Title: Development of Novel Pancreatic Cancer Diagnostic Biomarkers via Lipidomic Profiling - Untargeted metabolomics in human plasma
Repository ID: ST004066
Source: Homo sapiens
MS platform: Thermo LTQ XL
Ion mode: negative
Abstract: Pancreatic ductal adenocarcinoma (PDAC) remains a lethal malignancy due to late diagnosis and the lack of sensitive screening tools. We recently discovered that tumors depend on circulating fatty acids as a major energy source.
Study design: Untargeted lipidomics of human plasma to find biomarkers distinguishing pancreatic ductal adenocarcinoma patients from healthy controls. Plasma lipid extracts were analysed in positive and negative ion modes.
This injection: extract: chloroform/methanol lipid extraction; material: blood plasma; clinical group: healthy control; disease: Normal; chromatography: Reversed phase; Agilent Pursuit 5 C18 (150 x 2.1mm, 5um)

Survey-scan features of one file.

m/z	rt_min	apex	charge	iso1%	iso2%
269.1	1.13	4.6e5	-	-	-
228.9	1.13	4.0e5	-	-	-
170.9	1.14	4.4e5	-	-	-
113.0	1.17	2.7e6	-	-	-
238.9	1.17	4.3e5	-	-	-
181.0	1.19	4.7e5	-	-	-
157.0	1.20	1.3e6	-	-	-
225.1	1.20	5.1e5	-	-	-
249.0	1.20	3.9e5	-	-	-
323.0	1.25	2.7e5	-	-	-
89.0	1.26	1.8e6	-	-	-
147.0	1.26	1.2e6	-	-	-
201.0	1.26	8.1e5	-	-	-
149.0	1.26	3.8e5	-	-	-
103.0	1.26	2.0e5	-	-	-
307.0	1.26	8.7e5	-	-	-
204.9	1.27	2.2e5	-	-	-
187.0	1.28	9.1e5	-	-	-
167.0	1.28	2.3e5	-	-	-
150.9	1.30	4.2e5	-	-	-
210.8	1.31	2.4e5	-	-	-
208.8	1.31	1.8e5	-	-	-
152.9	1.32	3.8e5	-	-	-
199.8	1.32	3.2e5	-	-	-
108.9	1.32	1.5e5	-	-	-
160.8	1.33	8.2e5	-	-	-
367.2	1.33	2.3e5	-	-	-
129.1	1.34	4.6e5	-	-	-
323.0	1.36	2.6e5	-	-	-
171.1	1.38	1.5e5	-	-	-
197.8	1.39	7.1e5	-	-	-
164.8	1.39	2.5e5	-	-	-
195.8	1.40	5.1e5	-	-	-
162.8	1.44	8.1e5	-	-	-
397.2	1.45	1.9e5	-	-	-
213.0	1.51	1.3e5	-	-	-
278.2	1.56	1.6e5	-	-	-
242.2	1.56	4.3e5	-	-	-
307.0	1.61	1.6e6	1	14	-
413.2	1.67	2.0e5	-	-	-
213.0	1.67	1.4e5	-	-	-
420.2	1.72	3.5e6	1	25	-
410.2	1.72	2.9e6	1	22	-
412.2	1.72	9.6e5	-	-	-
374.2	1.72	5.0e5	-	-	-
239.1	1.77	2.7e5	-	-	-
150.9	1.90	1.9e5	-	-	-
152.9	1.90	1.9e5	-	-	-
164.9	1.95	1.6e5	-	-	-
329.2	2.00	1.0e6	1	17	-
293.2	2.01	3.0e6	1	18	-
351.1	2.01	3.5e5	-	-	-
331.1	2.01	3.2e5	-	-	-
236.1	2.02	1.3e5	-	-	-
191.1	2.03	4.2e5	-	-	-
239.1	2.03	2.3e5	-	-	-
361.2	2.03	1.3e5	-	-	-
255.8	2.13	2.5e5	-	-	-
257.8	2.13	2.4e5	-	-	-
164.9	2.13	2.2e5	-	-	-
213.0	2.13	1.7e5	-	-	-
105.0	2.13	1.5e5	-	-	-
219.8	2.14	1.7e5	-	-	-
221.8	2.14	1.2e5	-	-	-
154.9	2.14	1.1e5	-	-	-
187.1	2.28	9.0e4	-	-	-
91.0	2.30	5.0e5	-	-	-
166.9	2.36	6.0e4	-	-	-
311.2	2.40	5.9e4	-	-	-
267.1	2.41	1.0e5	-	-	-
213.1	2.41	9.4e4	-	-	-
91.0	2.45	6.6e5	-	-	-
175.0	2.45	3.0e5	-	-	-
170.9	2.45	1.4e5	-	-	-
141.0	2.45	1.1e5	-	-	-
238.9	2.45	1.0e5	-	-	-
232.9	2.45	1.0e5	-	-	-
169.0	2.45	8.3e4	-	-	-
159.0	2.45	7.6e4	-	-	-
119.9	2.47	5.0e4	-	-	-
265.1	2.62	1.6e5	-	-	-
233.1	2.65	1.9e5	-	-	-
297.2	2.71	8.0e4	-	-	-
277.1	2.75	9.2e4	-	-	-
215.2	2.77	1.3e5	-	-	-
239.2	2.81	9.8e4	-	-	-
113.0	2.85	1.1e6	-	-	-
91.0	2.85	5.6e5	-	-	-
181.0	2.85	2.0e5	-	-	-
242.9	2.85	1.2e5	-	-	-
249.0	2.85	1.1e5	-	-	-
201.1	2.85	8.0e4	-	-	-
239.1	2.88	8.3e5	1	10	-
321.2	2.91	1.0e5	-	-	-
311.2	2.93	3.1e5	-	-	-
315.3	3.01	1.3e5	-	-	-
91.0	3.06	4.6e5	-	-	-
459.3	3.06	3.1e5	-	-	-
449.3	3.06	2.2e5	-	-	-
427.3	3.07	1.5e6	1	25	-
